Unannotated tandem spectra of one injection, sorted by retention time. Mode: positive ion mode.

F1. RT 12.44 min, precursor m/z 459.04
[168.75,3]  [196.74,36]  [262.88,34]  [293.77,5]  [359.94,100]  [364.28,3]  [440.89,3]  [458.92,23]

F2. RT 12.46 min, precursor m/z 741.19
[229.92,1]  [364.83,1]  [484.06,4]  [494.09,1]  [496.99,6]  [512.05,37]  [594.06,2]  [609.14,2]  [627.23,2]  [706.21,1]
[723.19,4]  [724.18,30]  [741.17,100]

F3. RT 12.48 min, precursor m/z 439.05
[182.76,6]  [209.98,3]  [210.72,59]  [228.86,27]  [307.74,6]  [323.85,34]  [325.89,100]  [420.92,5]  [438.94,25]

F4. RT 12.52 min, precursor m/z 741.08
[229.76,1]  [364.93,2]  [440.05,1]  [484.08,6]  [497.00,4]  [512.04,50]  [594.10,4]  [609.05,3]  [627.17,2]  [723.18,3]
[724.19,43]  [741.15,100]

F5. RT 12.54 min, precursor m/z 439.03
[182.76,3]  [210.73,47]  [228.86,20]  [307.79,4]  [323.83,21]  [325.91,100]  [420.88,4]  [439.01,23]

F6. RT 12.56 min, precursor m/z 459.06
[168.74,4]  [196.77,38]  [262.89,31]  [293.87,7]  [359.96,100]  [440.96,5]  [459.02,18]

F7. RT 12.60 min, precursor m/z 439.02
[182.72,9]  [210.03,4]  [210.74,46]  [228.85,22]  [307.82,4]  [323.84,29]  [325.93,100]  [421.04,8]  [439.02,19]

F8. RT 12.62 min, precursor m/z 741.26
[229.75,1]  [440.19,1]  [484.14,2]  [494.05,1]  [496.98,4]  [512.03,24]  [594.04,1]  [609.19,1]  [627.11,1]  [706.29,1]
[723.20,1]  [724.14,24]  [741.15,100]

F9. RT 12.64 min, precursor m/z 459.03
[168.74,2]  [196.72,35]  [262.88,36]  [293.85,5]  [359.93,100]  [441.01,4]  [458.95,20]

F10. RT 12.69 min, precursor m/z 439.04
[182.82,6]  [210.73,50]  [228.83,23]  [307.82,4]  [323.83,28]  [325.90,100]  [420.90,6]  [439.00,32]

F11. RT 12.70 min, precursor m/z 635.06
[295.94,5]  [313.89,46]  [418.93,4]  [426.92,28]  [487.85,8]  [599.01,11]  [617.04,100]  [635.05,4]

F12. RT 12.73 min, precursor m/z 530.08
[154.65,3]  [228.84,23]  [239.80,2]  [244.74,5]  [267.19,1]  [267.80,3]  [268.99,2]  [273.70,2]  [285.06,1]  [285.87,34]
[301.91,30]  [335.08,3]  [359.66,1]  [365.08,1]  [370.92,3]  [375.31,2]  [375.95,43]  [382.99,20]  [392.93,1]  [398.94,11]
[416.90,4]  [442.86,2]  [484.10,2]  [512.02,35]  [512.90,1]  [520.89,2]  [530.04,100]

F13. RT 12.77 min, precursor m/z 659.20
[226.75,10]  [228.74,5]  [315.98,11]  [343.89,90]  [472.59,2]  [490.36,2]  [491.01,95]  [541.99,17]  [641.15,19]  [659.14,100]

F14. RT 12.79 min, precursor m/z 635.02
[295.88,7]  [313.90,32]  [408.84,2]  [418.92,5]  [426.95,29]  [487.94,7]  [599.01,5]  [617.03,100]  [635.24,2]

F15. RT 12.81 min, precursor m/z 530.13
[154.94,1]  [228.86,34]  [239.55,1]  [244.78,6]  [273.59,2]  [285.88,21]  [301.85,30]  [371.00,3]  [375.95,54]  [382.93,8]
[392.92,4]  [398.81,9]  [415.10,1]  [416.96,2]  [442.82,2]  [471.95,2]  [512.06,29]  [513.29,4]  [521.55,1]  [530.02,100]

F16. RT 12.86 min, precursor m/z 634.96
[295.96,3]  [313.94,39]  [390.92,4]  [418.75,4]  [426.93,29]  [487.84,8]  [599.03,4]  [617.03,100]  [635.05,4]

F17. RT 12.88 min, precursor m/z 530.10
[154.57,3]  [228.91,52]  [239.81,2]  [244.79,7]  [267.84,5]  [273.78,3]  [285.83,32]  [301.92,57]  [370.91,11]  [375.92,94]
[383.08,16]  [393.05,4]  [398.91,15]  [442.93,3]  [447.97,3]  [484.21,4]  [511.28,4]  [512.02,67]  [512.99,3]  [530.06,100]

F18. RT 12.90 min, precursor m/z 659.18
[226.84,11]  [228.84,2]  [315.93,10]  [343.29,2]  [343.90,82]  [373.77,3]  [491.00,73]  [542.04,14]  [588.06,3]  [615.25,2]
[640.34,2]  [641.07,13]  [659.12,100]

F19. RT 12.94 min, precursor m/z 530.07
[154.70,4]  [228.89,59]  [244.79,12]  [267.76,3]  [268.88,4]  [273.62,3]  [285.86,37]  [301.96,56]  [319.58,2]  [370.92,7]
[375.92,99]  [383.02,18]  [398.85,28]  [417.01,5]  [442.90,7]  [512.03,64]  [530.03,100]

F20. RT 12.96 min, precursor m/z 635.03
[295.95,3]  [313.93,42]  [408.79,2]  [418.77,3]  [426.93,29]  [487.97,5]  [598.98,10]  [616.40,3]  [617.03,100]  [635.09,4]

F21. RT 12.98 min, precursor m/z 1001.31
[336.92,2]  [364.90,2]  [512.09,2]  [577.00,6]  [594.09,29]  [724.15,2]  [741.20,12]  [744.20,2]  [772.23,22]  [869.28,1]
[983.43,2]  [984.29,71]  [1001.27,100]

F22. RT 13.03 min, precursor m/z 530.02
[154.35,4]  [228.87,49]  [244.83,9]  [273.82,2]  [284.16,2]  [285.85,35]  [301.89,54]  [370.88,3]  [374.50,2]  [375.91,100]
[382.98,13]  [392.95,6]  [398.92,24]  [416.93,4]  [442.96,4]  [502.05,2]  [512.05,48]  [520.86,3]  [530.06,82]

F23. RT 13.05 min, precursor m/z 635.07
[210.55,2]  [216.90,3]  [313.91,37]  [419.06,4]  [426.96,28]  [487.85,9]  [598.94,8]  [617.00,100]  [635.13,5]

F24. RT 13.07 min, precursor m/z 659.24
[198.78,1]  [226.77,7]  [316.02,7]  [343.94,62]  [468.81,2]  [491.00,70]  [542.03,13]  [588.01,4]  [613.04,1]  [615.18,2]
[641.13,10]  [659.17,100]

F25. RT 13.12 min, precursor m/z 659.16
[226.73,8]  [244.64,2]  [315.94,12]  [343.87,63]  [412.91,2]  [490.31,3]  [491.01,75]  [542.05,13]  [588.00,3]  [641.09,14]
[659.10,100]

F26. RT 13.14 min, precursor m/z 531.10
[228.22,3]  [228.92,43]  [229.98,10]  [244.57,4]  [285.84,7]  [286.93,5]  [301.94,69]  [302.85,10]  [375.90,100]  [376.96,23]
[398.98,15]  [399.84,2]  [408.16,2]  [424.88,2]  [485.10,3]  [499.84,3]  [512.09,19]  [512.93,9]  [531.09,17]

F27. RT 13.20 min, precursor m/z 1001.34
[577.10,3]  [594.11,25]  [741.27,12]  [744.20,2]  [772.22,20]  [983.28,2]  [984.26,57]  [1001.29,100]

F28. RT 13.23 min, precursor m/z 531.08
[228.89,57]  [229.94,4]  [273.87,2]  [285.74,9]  [286.82,3]  [301.96,66]  [302.92,9]  [376.00,100]  [376.98,16]  [384.00,5]
[398.93,17]  [400.04,3]  [417.06,4]  [483.95,2]  [512.07,18]  [513.06,13]  [528.98,3]  [531.02,26]

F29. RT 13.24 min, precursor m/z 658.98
[226.76,9]  [228.84,3]  [315.88,8]  [343.88,89]  [490.98,100]  [495.93,2]  [542.01,17]  [588.07,5]  [612.99,2]  [641.07,17]
[659.18,83]

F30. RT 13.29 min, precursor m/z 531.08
[228.86,56]  [229.72,7]  [244.95,2]  [285.85,10]  [286.99,5]  [301.08,3]  [301.93,83]  [303.04,16]  [370.89,3]  [375.96,100]
[376.94,21]  [399.00,17]  [399.98,5]  [423.75,3]  [468.44,2]  [484.09,2]  [484.98,2]  [511.98,31]  [513.14,12]  [531.06,17]

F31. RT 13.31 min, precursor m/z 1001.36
[336.78,1]  [364.98,2]  [577.02,1]  [594.09,20]  [724.16,2]  [741.23,10]  [744.34,1]  [754.36,1]  [772.17,18]  [869.42,1]
[983.35,5]  [984.26,56]  [1001.31,100]

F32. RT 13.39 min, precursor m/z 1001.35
[364.82,3]  [512.05,2]  [576.93,2]  [594.16,24]  [741.19,12]  [744.17,1]  [772.13,17]  [984.21,63]  [1001.26,100]

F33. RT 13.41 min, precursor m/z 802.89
[299.08,15]  [359.83,17]  [412.77,9]  [442.72,8]  [478.05,8]  [494.50,6]  [509.00,14]  [513.95,11]  [522.03,45]  [542.02,16]
[551.99,7]  [563.45,18]  [567.89,16]  [582.88,6]  [595.38,21]  [628.06,11]  [630.29,27]  [638.96,6]  [677.75,20]  [686.72,24]
[695.78,18]  [738.95,21]  [753.82,9]  [770.03,12]  [783.96,22]  [784.91,16]  [786.99,16]  [803.12,100]

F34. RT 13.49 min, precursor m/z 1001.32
[336.95,3]  [364.83,4]  [576.99,2]  [594.06,23]  [608.81,2]  [741.05,8]  [772.19,26]  [983.25,6]  [984.26,62]  [1001.26,100]

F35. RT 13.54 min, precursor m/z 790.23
[228.97,1]  [364.85,1]  [382.96,15]  [407.88,1]  [511.98,1]  [530.08,13]  [533.31,1]  [562.10,2]  [627.11,1]  [659.12,2]
[677.01,1]  [763.96,1]  [772.19,3]  [781.65,1]  [790.18,100]

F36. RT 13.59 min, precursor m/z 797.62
[327.04,11]  [439.97,22]  [495.93,62]  [534.94,100]  [632.52,27]  [638.42,12]  [646.70,42]  [662.23,39]  [674.25,65]  [682.26,85]
[684.56,98]  [687.62,38]  [722.22,17]  [732.07,13]  [742.96,23]  [749.26,33]  [751.25,50]  [753.12,41]  [754.06,49]  [761.05,21]
[764.79,23]  [769.22,12]  [771.90,38]  [775.37,37]  [779.01,37]  [783.09,18]  [788.42,55]  [794.50,15]

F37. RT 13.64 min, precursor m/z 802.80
[360.00,17]  [430.88,28]  [485.15,22]  [526.69,48]  [555.40,56]  [573.95,33]  [575.02,49]  [590.97,16]  [598.06,16]  [661.53,9]
[666.95,10]  [682.33,100]  [687.21,22]  [688.26,52]  [721.70,34]  [728.58,13]  [740.67,12]  [753.52,13]  [758.95,27]  [771.33,49]
[774.98,28]  [778.65,19]  [779.84,10]  [784.66,65]  [785.62,16]  [786.36,51]  [787.79,68]  [793.90,60]

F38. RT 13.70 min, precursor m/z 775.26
[325.68,14]  [385.10,3]  [386.34,6]  [428.08,5]  [430.63,3]  [511.10,6]  [546.84,8]  [592.98,8]  [626.36,4]  [632.03,3]
[643.93,7]  [645.99,29]  [673.91,9]  [683.55,4]  [687.87,6]  [689.44,18]  [713.22,6]  [738.04,8]  [745.37,9]  [748.11,6]
[756.91,18]  [757.84,13]  [758.79,14]  [759.61,9]  [766.03,3]  [768.32,15]  [773.29,7]  [775.19,100]

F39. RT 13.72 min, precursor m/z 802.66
[379.83,21]  [412.81,55]  [431.80,75]  [466.80,28]  [483.05,8]  [562.03,43]  [568.02,44]  [586.26,41]  [592.00,13]  [630.96,26]
[634.49,12]  [670.40,15]  [686.53,6]  [693.00,53]  [696.22,11]  [697.21,26]  [700.71,37]  [710.04,7]  [726.94,35]  [734.71,34]
[754.62,10]  [770.10,36]  [773.16,100]  [776.37,38]  [777.59,18]  [785.30,22]  [795.12,16]  [802.92,12]

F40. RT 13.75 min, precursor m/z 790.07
[228.76,1]  [285.83,1]  [357.83,1]  [382.26,1]  [382.99,28]  [389.97,1]  [407.97,3]  [476.75,1]  [485.76,1]  [489.12,1]
[504.97,1]  [529.96,20]  [533.98,1]  [562.02,5]  [567.82,1]  [618.12,1]  [627.03,1]  [666.53,2]  [673.05,1]  [676.84,1]
[734.49,1]  [744.91,1]  [750.71,1]  [771.25,3]  [772.19,9]  [779.10,1]  [790.17,100]

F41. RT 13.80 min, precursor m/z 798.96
[325.67,22]  [364.92,24]  [475.13,11]  [553.78,21]  [562.34,14]  [608.59,53]  [617.16,33]  [620.36,7]  [655.20,14]  [682.83,24]
[723.81,37]  [729.65,15]  [754.39,12]  [770.93,23]  [779.90,82]  [780.56,9]  [782.03,100]  [799.25,28]

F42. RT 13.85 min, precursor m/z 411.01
[222.43,16]  [229.01,19]  [235.89,25]  [273.27,15]  [282.06,11]  [283.89,9]  [304.31,12]  [317.01,22]  [334.51,36]  [336.07,31]
[337.75,14]  [340.38,22]  [350.72,61]  [354.08,32]  [357.90,38]  [366.96,13]  [370.39,23]  [375.66,19]  [378.97,13]  [380.80,25]
[382.26,69]  [387.23,44]  [387.93,100]  [392.76,8]  [398.85,49]  [401.51,44]  [402.27,40]  [411.07,30]

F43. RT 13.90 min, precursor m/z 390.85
[112.46,3]  [148.88,100]  [162.93,3]  [166.63,52]  [260.31,18]  [278.59,73]  [381.52,2]

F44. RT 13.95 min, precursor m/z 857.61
[274.56,24]  [468.98,9]  [481.15,19]  [580.16,10]  [622.89,5]  [631.25,31]  [676.95,85]  [682.28,46]  [685.77,41]  [726.25,16]
[742.10,19]  [772.57,16]  [788.49,25]  [808.02,7]  [810.29,58]  [812.43,17]  [813.95,49]  [815.16,18]  [822.05,16]  [824.94,14]
[826.39,21]  [827.05,16]  [830.89,31]  [839.37,64]  [844.01,19]  [857.22,100]

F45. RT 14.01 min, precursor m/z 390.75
[112.59,6]  [148.87,100]  [166.63,50]  [180.67,2]  [260.46,19]  [278.61,70]

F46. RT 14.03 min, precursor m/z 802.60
[269.74,23]  [339.22,23]  [359.81,20]  [375.74,19]  [399.84,9]  [457.61,17]  [467.96,16]  [567.08,9]  [685.46,23]  [686.85,17]
[706.01,80]  [722.01,39]  [753.70,28]  [757.91,9]  [770.73,63]  [771.70,39]  [775.33,43]  [780.04,68]  [780.68,43]  [784.50,100]
[786.30,14]  [787.13,15]  [792.75,96]  [793.99,33]  [801.03,40]

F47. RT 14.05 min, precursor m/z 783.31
[360.19,11]  [466.38,12]  [510.05,34]  [537.09,20]  [559.79,44]  [565.16,80]  [574.56,29]  [581.24,13]  [595.31,13]  [611.14,19]
[617.79,25]  [660.09,24]  [665.10,12]  [665.73,28]  [667.63,51]  [671.00,15]  [679.12,11]  [687.01,17]  [721.18,34]  [736.92,15]
[739.04,27]  [742.98,38]  [745.90,14]  [752.40,66]  [765.11,41]  [765.79,15]  [766.43,25]  [783.16,100]

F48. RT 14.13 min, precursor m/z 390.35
[112.54,8]  [148.83,100]  [166.62,61]  [180.79,5]  [257.34,3]  [259.94,4]  [260.63,12]  [277.96,4]  [278.68,64]  [284.87,4]
[295.95,2]  [300.84,5]  [316.49,4]  [338.19,4]  [345.90,10]  [359.76,3]  [361.36,3]  [371.20,2]  [373.00,2]  [381.57,5]
[390.48,15]

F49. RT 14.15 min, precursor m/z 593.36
[195.88,15]  [282.06,7]  [364.92,19]  [387.59,10]  [442.53,5]  [465.07,32]  [476.25,15]  [479.50,100]  [494.79,10]  [499.59,69]
[520.63,9]  [521.41,12]  [535.64,19]  [546.56,2]  [566.11,20]  [574.88,13]  [578.69,5]  [585.10,9]  [593.05,58]

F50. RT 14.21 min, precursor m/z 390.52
[112.37,4]  [148.85,100]  [162.81,3]  [166.67,55]  [259.35,4]  [260.43,20]  [277.93,3]  [278.66,70]  [345.40,3]  [358.12,2]
[381.70,4]  [390.40,2]

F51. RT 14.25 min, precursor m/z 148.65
[104.41,7]  [115.44,5]  [116.49,100]  [120.68,3]  [129.76,8]  [134.53,31]  [148.84,59]

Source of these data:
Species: Pseudomonas aeruginosa
MS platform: LCQ Advantage
Preparation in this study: Culture extracts fractionated into seven fractions (A-G), each run in triplicate; LC-MS/MS on an LCQ Advantage ion trap.
Treatment: taurolithocholic acid (TLCA)
Strain: PA14
Study: Biofilm inhibitor taurolithocholic acid alters colony morphology, specialized metabolism, and virulence of Pseudomonas aeruginosa
Keywords: Bile acids, biofilms, taurolithocholic acid
